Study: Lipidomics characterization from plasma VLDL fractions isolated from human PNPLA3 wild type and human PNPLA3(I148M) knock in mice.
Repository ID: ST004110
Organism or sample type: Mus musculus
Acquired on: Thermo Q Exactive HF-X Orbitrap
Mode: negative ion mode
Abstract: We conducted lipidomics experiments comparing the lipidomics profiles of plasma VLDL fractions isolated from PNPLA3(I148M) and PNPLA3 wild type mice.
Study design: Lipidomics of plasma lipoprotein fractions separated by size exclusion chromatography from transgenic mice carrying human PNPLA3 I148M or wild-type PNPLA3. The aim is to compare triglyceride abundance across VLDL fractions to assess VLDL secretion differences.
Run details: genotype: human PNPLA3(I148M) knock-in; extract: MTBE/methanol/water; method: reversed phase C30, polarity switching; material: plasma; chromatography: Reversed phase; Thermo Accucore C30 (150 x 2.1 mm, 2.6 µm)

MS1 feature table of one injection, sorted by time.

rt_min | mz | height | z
20.30 | 247.094 | 7.6e4 | -
20.30 | 624.861 | 6.2e4 | -
20.32 | 538.927 | 9.7e4 | -
20.32 | 315.082 | 8.7e4 | -
20.32 | 253.089 | 8.4e4 | -
20.32 | 458.895 | 6.7e4 | -
20.32 | 345.983 | 5.8e4 | -
20.33 | 243.060 | 1.1e5 | -
20.33 | 427.156 | 9.3e4 | -
20.33 | 457.168 | 7.8e4 | -
20.33 | 203.021 | 6.1e4 | -
20.33 | 568.540 | 5.9e4 | -
20.34 | 540.858 | 9.3e4 | -
20.34 | 621.619 | 8.5e4 | -
20.34 | 758.944 | 6.0e4 | -
20.36 | 552.545 | 1.1e5 | -
20.36 | 327.093 | 7.5e4 | -
20.36 | 235.919 | 6.7e4 | -
20.36 | 582.910 | 6.0e4 | -
20.37 | 300.976 | 8.7e4 | -
20.39 | 219.098 | 8.3e4 | -
20.39 | 439.889 | 7.7e4 | -
20.39 | 656.823 | 7.5e4 | -
20.39 | 260.916 | 6.6e4 | -
20.40 | 236.106 | 8.0e4 | -
20.43 | 212.911 | 1.4e5 | -
20.43 | 497.440 | 6.8e4 | -
20.43 | 550.946 | 6.7e4 | -
20.45 | 317.966 | 1.1e5 | -
20.45 | 248.829 | 9.8e4 | -
20.45 | 250.160 | 9.1e4 | -
20.46 | 352.854 | 1.2e5 | -
20.46 | 356.901 | 8.7e4 | -
20.46 | 229.108 | 6.8e4 | -
20.46 | 231.049 | 6.7e4 | -
20.46 | 207.931 | 6.4e4 | -
20.48 | 428.102 | 1.2e5 | -
20.48 | 229.916 | 7.4e4 | -
20.49 | 500.785 | 1.5e5 | -
20.49 | 446.907 | 1.1e5 | -
20.49 | 208.073 | 8.4e4 | -
20.49 | 344.091 | 7.8e4 | -
20.49 | 442.895 | 7.3e4 | -
20.49 | 396.891 | 6.3e4 | -
20.49 | 570.517 | 6.0e4 | -
20.51 | 235.919 | 5.3e4 | -
20.51 | 219.098 | 5.0e4 | -
20.52 | 498.785 | 1.8e5 | -
20.52 | 557.834 | 1.3e5 | -
20.52 | 995.881 | 9.7e4 | -
20.52 | 457.167 | 7.8e4 | -
20.52 | 536.929 | 7.3e4 | -
20.52 | 852.965 | 7.3e4 | -
20.53 | 224.988 | 1.5e5 | -
20.53 | 484.955 | 1.1e5 | -
20.53 | 840.948 | 8.2e4 | -
20.53 | 259.105 | 6.6e4 | -
20.55 | 276.104 | 9.2e4 | -
20.55 | 296.982 | 7.8e4 | -
20.55 | 649.651 | 6.5e4 | -
20.56 | 262.990 | 7.8e4 | -
20.56 | 213.099 | 7.8e4 | -
20.58 | 342.054 | 6.9e4 | -
20.58 | 247.094 | 5.5e4 | -
20.59 | 701.585 | 1.2e5 | -
20.59 | 294.180 | 9.9e4 | -
20.59 | 542.486 | 5.9e4 | -
20.61 | 300.976 | 7.0e4 | -
20.61 | 552.545 | 6.2e4 | -
20.62 | 608.608 | 6.7e4 | -
20.62 | 514.922 | 6.5e4 | -
20.65 | 566.561 | 7.8e4 | -
20.67 | 329.158 | 1.6e5 | -
20.67 | 624.603 | 6.9e4 | -
20.67 | 696.659 | 6.8e4 | -
20.67 | 397.369 | 6.3e4 | -
20.68 | 367.907 | 1.1e5 | -
20.68 | 362.942 | 7.6e4 | -
20.68 | 255.110 | 5.8e4 | -
20.69 | 399.150 | 8.0e4 | -
20.71 | 212.911 | 2.1e5 | -
20.71 | 358.087 | 9.3e4 | -
20.71 | 260.916 | 5.5e4 | -
20.72 | 247.795 | 8.6e4 | -
20.74 | 249.214 | 1.0e5 | -
20.74 | 467.948 | 8.0e4 | -
20.74 | 556.872 | 5.1e4 | -
20.75 | 224.987 | 1.5e5 | -
20.75 | 236.930 | 1.4e5 | -
20.75 | 500.785 | 1.4e5 | -
20.75 | 315.143 | 6.1e4 | -
20.77 | 500.907 | 9.4e4 | -
20.77 | 267.011 | 6.1e4 | -
20.78 | 466.944 | 1.0e5 | -
20.78 | 257.126 | 9.8e4 | -
20.78 | 304.127 | 9.6e4 | -
20.78 | 570.519 | 7.9e4 | -
20.78 | 400.109 | 6.9e4 | -
20.80 | 542.487 | 6.9e4 | -
20.80 | 427.157 | 6.0e4 | -
20.81 | 472.936 | 9.8e4 | -
20.81 | 743.595 | 6.4e4 | -
20.81 | 300.976 | 6.4e4 | -
20.81 | 212.988 | 6.3e4 | -
20.81 | 258.121 | 6.3e4 | -
20.81 | 375.164 | 6.0e4 | -
20.81 | 457.167 | 6.0e4 | -
20.83 | 314.109 | 9.2e4 | -
20.83 | 219.098 | 6.1e4 | -
20.84 | 574.885 | 1.0e5 | -
20.84 | 471.405 | 6.7e4 | -
20.84 | 486.424 | 6.4e4 | -
20.84 | 556.872 | 6.3e4 | -
20.86 | 679.662 | 7.3e4 | -
20.86 | 557.504 | 4.9e4 | -
20.87 | 521.915 | 9.0e4 | -
20.87 | 262.990 | 8.9e4 | -
20.89 | 230.098 | 1.1e5 | -
20.89 | 315.082 | 9.5e4 | -
20.89 | 247.795 | 8.0e4 | -
20.89 | 228.981 | 6.5e4 | -
20.90 | 249.023 | 1.2e5 | -
20.90 | 264.934 | 1.1e5 | -
20.92 | 542.487 | 1.0e5 | -
20.92 | 204.970 | 7.6e4 | -
20.92 | 247.094 | 7.0e4 | -
20.92 | 203.021 | 6.7e4 | -
20.92 | 276.104 | 6.7e4 | -
20.93 | 510.882 | 1.1e5 | -
20.93 | 231.048 | 7.2e4 | -
20.93 | 331.113 | 6.7e4 | -
20.93 | 212.911 | 6.6e4 | -
20.95 | 565.557 | 2.1e5 | 1
20.95 | 653.610 | 6.2e4 | -
20.97 | 596.571 | 7.9e4 | -
20.97 | 458.895 | 6.5e4 | -
20.99 | 635.636 | 8.9e4 | -
20.99 | 315.143 | 5.6e4 | -
21.00 | 262.075 | 8.3e4 | -
21.00 | 560.877 | 6.5e4 | -
21.02 | 553.840 | 1.2e5 | -
21.02 | 511.793 | 1.1e5 | -
21.02 | 273.121 | 1.0e5 | -
21.02 | 457.167 | 6.7e4 | -
21.02 | 343.174 | 6.5e4 | -
21.04 | 500.786 | 1.6e5 | -
21.04 | 317.966 | 1.0e5 | -
21.04 | 356.901 | 8.6e4 | -
21.05 | 539.788 | 1.8e5 | -
21.05 | 352.854 | 1.3e5 | -
21.05 | 798.607 | 1.1e5 | -
21.05 | 793.630 | 1.1e5 | -
21.05 | 348.860 | 1.0e5 | -
21.05 | 594.592 | 9.9e4 | -
21.05 | 568.893 | 9.7e4 | -
21.05 | 246.121 | 8.6e4 | -
21.05 | 468.451 | 7.2e4 | -
21.06 | 249.009 | 1.6e5 | -
21.06 | 224.988 | 1.1e5 | -
21.06 | 225.897 | 1.0e5 | -
21.06 | 250.160 | 8.8e4 | -
21.06 | 525.471 | 8.7e4 | -
21.06 | 361.149 | 7.1e4 | -
21.06 | 586.838 | 5.4e4 | -
21.09 | 442.895 | 9.2e4 | -
21.12 | 224.984 | 1.6e5 | -
21.12 | 372.127 | 9.1e4 | -
21.12 | 257.126 | 8.3e4 | -
21.12 | 854.962 | 7.6e4 | -
21.12 | 362.942 | 7.6e4 | -
21.12 | 510.882 | 7.3e4 | -
21.14 | 367.907 | 1.1e5 | -
21.14 | 253.089 | 1.0e5 | -
21.14 | 300.132 | 8.7e4 | -
21.14 | 517.922 | 6.8e4 | -
21.15 | 852.964 | 1.2e5 | -
21.15 | 396.892 | 8.7e4 | -
21.15 | 342.053 | 8.4e4 | -
21.15 | 266.910 | 8.3e4 | -
21.15 | 244.107 | 8.2e4 | -
21.15 | 681.641 | 6.8e4 | -
21.17 | 690.956 | 2.0e5 | -
21.17 | 428.102 | 1.4e5 | -
21.17 | 236.106 | 1.2e5 | -
21.17 | 458.895 | 1.2e5 | -
21.17 | 386.130 | 1.1e5 | -
21.17 | 486.424 | 1.0e5 | -
21.17 | 556.871 | 9.9e4 | -
21.17 | 635.636 | 9.4e4 | -
21.17 | 315.082 | 9.3e4 | -
21.17 | 522.911 | 9.1e4 | -
21.17 | 208.049 | 8.3e4 | -
21.17 | 584.841 | 7.9e4 | -
21.17 | 204.970 | 7.6e4 | -
21.18 | 521.915 | 1.8e5 | -
21.18 | 656.886 | 1.2e5 | -
21.18 | 466.945 | 1.2e5 | -
21.18 | 472.936 | 1.2e5 | -
21.18 | 314.109 | 1.1e5 | -
21.18 | 719.587 | 9.7e4 | -
21.18 | 212.988 | 9.0e4 | -
21.18 | 361.148 | 8.2e4 | -
21.18 | 307.109 | 8.0e4 | -
21.18 | 400.109 | 7.3e4 | -
21.20 | 468.942 | 2.0e5 | -
21.20 | 212.911 | 1.2e5 | -
21.20 | 276.104 | 9.0e4 | -
21.20 | 221.154 | 8.2e4 | -
21.20 | 653.609 | 7.8e4 | -
21.20 | 504.880 | 6.0e4 | -
21.21 | 554.874 | 1.8e5 | -
21.21 | 480.960 | 7.5e4 | -
21.21 | 472.913 | 6.5e4 | -
21.22 | 486.952 | 8.8e4 | -
21.24 | 492.856 | 1.2e5 | -
21.24 | 542.855 | 8.1e4 | -
21.24 | 365.135 | 7.5e4 | -
21.24 | 208.073 | 6.9e4 | -
21.25 | 218.078 | 1.3e5 | -
21.25 | 250.981 | 1.3e5 | -
21.25 | 514.922 | 1.1e5 | -
21.25 | 346.998 | 8.6e4 | -
21.25 | 508.894 | 7.9e4 | -
21.25 | 485.162 | 7.8e4 | -
21.25 | 304.127 | 7.8e4 | -
21.25 | 426.951 | 7.5e4 | -
21.27 | 456.898 | 1.2e5 | -
21.27 | 557.503 | 1.0e5 | -
21.27 | 257.126 | 7.8e4 | -
21.27 | 594.963 | 6.5e4 | -
21.28 | 248.830 | 1.1e5 | -
21.28 | 497.440 | 6.8e4 | -
21.30 | 249.150 | 7.9e4 | -
21.30 | 427.157 | 7.8e4 | -
21.30 | 568.893 | 7.2e4 | -
21.31 | 203.021 | 7.4e4 | -
21.33 | 840.945 | 7.5e4 | -
21.33 | 231.049 | 7.4e4 | -
21.33 | 371.169 | 7.1e4 | -
21.34 | 257.940 | 1.2e5 | -
21.34 | 249.023 | 1.1e5 | -
21.34 | 681.641 | 1.1e5 | -
21.34 | 250.160 | 8.3e4 | -
21.34 | 262.075 | 7.9e4 | -
21.34 | 553.503 | 7.7e4 | -
21.36 | 838.948 | 1.1e5 | -
21.36 | 736.586 | 1.1e5 | -
21.36 | 249.214 | 1.0e5 | -
21.36 | 317.082 | 8.9e4 | -
21.36 | 247.795 | 8.7e4 | -
21.37 | 286.116 | 7.8e4 | -
21.37 | 372.127 | 7.5e4 | -
21.37 | 566.560 | 6.9e4 | -
21.37 | 227.982 | 4.8e4 | -
21.39 | 604.851 | 9.4e4 | -
21.40 | 606.849 | 1.0e5 | -
21.40 | 608.847 | 9.8e4 | -
21.40 | 457.168 | 8.6e4 | -
21.40 | 208.049 | 7.1e4 | -
21.40 | 677.683 | 5.9e4 | -
21.42 | 622.862 | 1.0e5 | -
21.42 | 385.135 | 7.6e4 | -
21.42 | 237.088 | 4.8e4 | -
21.43 | 245.989 | 1.1e5 | -
21.43 | 227.115 | 7.2e4 | -
21.44 | 836.815 | 8.4e4 | -
21.44 | 598.548 | 7.1e4 | -
21.46 | 586.838 | 8.5e4 | -
21.46 | 471.146 | 6.5e4 | -
21.46 | 429.136 | 5.9e4 | -
21.47 | 707.693 | 1.1e5 | -
21.47 | 257.126 | 8.2e4 | -
21.47 | 618.868 | 8.1e4 | -
21.47 | 508.894 | 7.9e4 | -
21.49 | 262.990 | 1.0e5 | -
21.49 | 756.946 | 8.5e4 | -
21.49 | 580.577 | 8.2e4 | -
21.49 | 212.911 | 7.7e4 | -
21.49 | 482.466 | 5.9e4 | -
21.50 | 342.054 | 1.0e5 | -
21.50 | 333.939 | 9.0e4 | -
21.50 | 568.892 | 8.2e4 | -
21.50 | 384.084 | 7.9e4 | -
21.50 | 454.436 | 6.2e4 | -
21.52 | 247.094 | 8.7e4 | -
21.52 | 266.910 | 8.1e4 | -
21.52 | 204.970 | 6.6e4 | -
21.53 | 253.089 | 9.9e4 | -
21.53 | 276.104 | 7.9e4 | -
21.53 | 323.036 | 6.5e4 | -
21.53 | 529.473 | 5.9e4 | -
21.56 | 466.945 | 9.3e4 | -
21.56 | 467.948 | 9.1e4 | -
21.56 | 840.946 | 7.5e4 | -
21.56 | 456.898 | 6.9e4 | -
21.56 | 608.608 | 6.9e4 | -
21.56 | 535.935 | 6.4e4 | -
21.58 | 224.987 | 1.4e5 | -
21.58 | 399.960 | 1.2e5 | -
21.58 | 278.111 | 1.2e5 | -
21.58 | 361.149 | 8.3e4 | -
21.58 | 301.526 | 8.3e4 | -
21.58 | 807.781 | 8.0e4 | -
21.58 | 293.103 | 6.3e4 | -
21.59 | 835.813 | 9.7e4 | -
21.59 | 315.143 | 7.7e4 | -
21.59 | 444.973 | 5.9e4 | -
21.61 | 511.474 | 1.2e5 | -
21.61 | 485.162 | 6.7e4 | -
21.62 | 294.180 | 1.1e5 | -
21.62 | 344.091 | 8.1e4 | -
21.62 | 201.113 | 7.7e4 | -
21.64 | 287.070 | 1.2e5 | -
21.64 | 442.895 | 9.9e4 | -
21.64 | 204.970 | 8.0e4 | -
21.64 | 304.127 | 6.6e4 | -
21.64 | 212.988 | 6.3e4 | -
21.65 | 331.113 | 8.4e4 | -
21.65 | 325.034 | 8.1e4 | -
21.65 | 471.147 | 7.1e4 | -
21.67 | 262.124 | 9.8e4 | -
21.67 | 315.104 | 9.5e4 | -
21.67 | 486.952 | 7.1e4 | -
21.67 | 578.870 | 5.7e4 | -
21.68 | 248.828 | 1.0e5 | -
21.68 | 677.682 | 8.5e4 | -
21.68 | 508.894 | 8.3e4 | -
21.68 | 250.161 | 8.1e4 | -
21.68 | 203.021 | 4.8e4 | -
21.69 | 542.855 | 9.4e4 | -
21.69 | 522.911 | 8.7e4 | -
21.69 | 371.169 | 7.2e4 | -
21.69 | 394.976 | 7.1e4 | -
21.71 | 236.930 | 1.1e5 | -
21.71 | 375.164 | 9.1e4 | -
21.72 | 586.904 | 1.1e5 | -
21.72 | 456.898 | 9.1e4 | -
21.72 | 400.109 | 7.4e4 | -
21.72 | 317.966 | 7.0e4 | -
21.72 | 490.859 | 6.4e4 | -
21.74 | 264.934 | 9.3e4 | -
21.74 | 608.608 | 8.9e4 | -
21.74 | 458.895 | 8.1e4 | -
21.74 | 239.129 | 7.7e4 | -
21.74 | 229.108 | 6.0e4 | -
21.75 | 311.169 | 1.8e5 | -
21.75 | 852.964 | 1.2e5 | -
21.75 | 525.471 | 1.1e5 | -
21.75 | 719.588 | 9.3e4 | -
21.75 | 249.220 | 9.1e4 | -
21.75 | 225.897 | 7.5e4 | -
21.75 | 219.098 | 7.5e4 | -
21.75 | 246.977 | 6.6e4 | -
21.75 | 401.925 | 6.4e4 | -
21.77 | 248.730 | 1.5e5 | -
21.77 | 586.838 | 7.7e4 | -
21.77 | 735.725 | 7.4e4 | -
21.77 | 228.994 | 6.7e4 | -
21.78 | 273.121 | 1.1e5 | -
21.78 | 656.886 | 8.9e4 | -
21.78 | 231.049 | 8.4e4 | -
21.78 | 737.582 | 7.9e4 | -
21.78 | 440.419 | 6.2e4 | -
21.78 | 496.482 | 6.1e4 | -
21.80 | 249.118 | 1.1e5 | -
21.81 | 492.856 | 9.7e4 | -
21.81 | 257.125 | 8.6e4 | -
21.83 | 620.865 | 1.1e5 | -
21.83 | 202.918 | 8.7e4 | -
21.83 | 598.549 | 7.9e4 | -
21.83 | 891.875 | 7.2e4 | -
21.83 | 258.121 | 7.2e4 | -
21.83 | 457.167 | 6.3e4 | -
21.84 | 386.130 | 9.8e4 | -
21.84 | 361.148 | 7.6e4 | -
21.86 | 494.853 | 8.7e4 | -
21.86 | 286.116 | 7.2e4 | -
21.86 | 345.983 | 6.3e4 | -
21.87 | 572.888 | 1.3e5 | -
21.87 | 793.630 | 1.1e5 | -
21.87 | 247.094 | 7.0e4 | -
21.88 | 623.600 | 1.5e5 | -
21.88 | 606.849 | 1.1e5 | -
21.88 | 556.871 | 9.9e4 | -
21.88 | 508.893 | 8.5e4 | -
21.88 | 466.945 | 8.2e4 | -
21.88 | 255.110 | 7.8e4 | -
21.90 | 224.983 | 1.7e5 | -
21.90 | 387.115 | 8.3e4 | -
21.90 | 439.889 | 7.4e4 | -
21.90 | 245.989 | 6.9e4 | -
21.90 | 227.093 | 6.4e4 | -
21.91 | 852.964 | 1.1e5 | -
21.91 | 372.127 | 9.4e4 | -
21.91 | 246.121 | 6.6e4 | -
21.93 | 315.104 | 9.3e4 | -
21.93 | 229.937 | 9.1e4 | -
21.93 | 604.851 | 6.2e4 | -
21.96 | 691.698 | 1.1e5 | -
21.96 | 490.859 | 9.4e4 | -
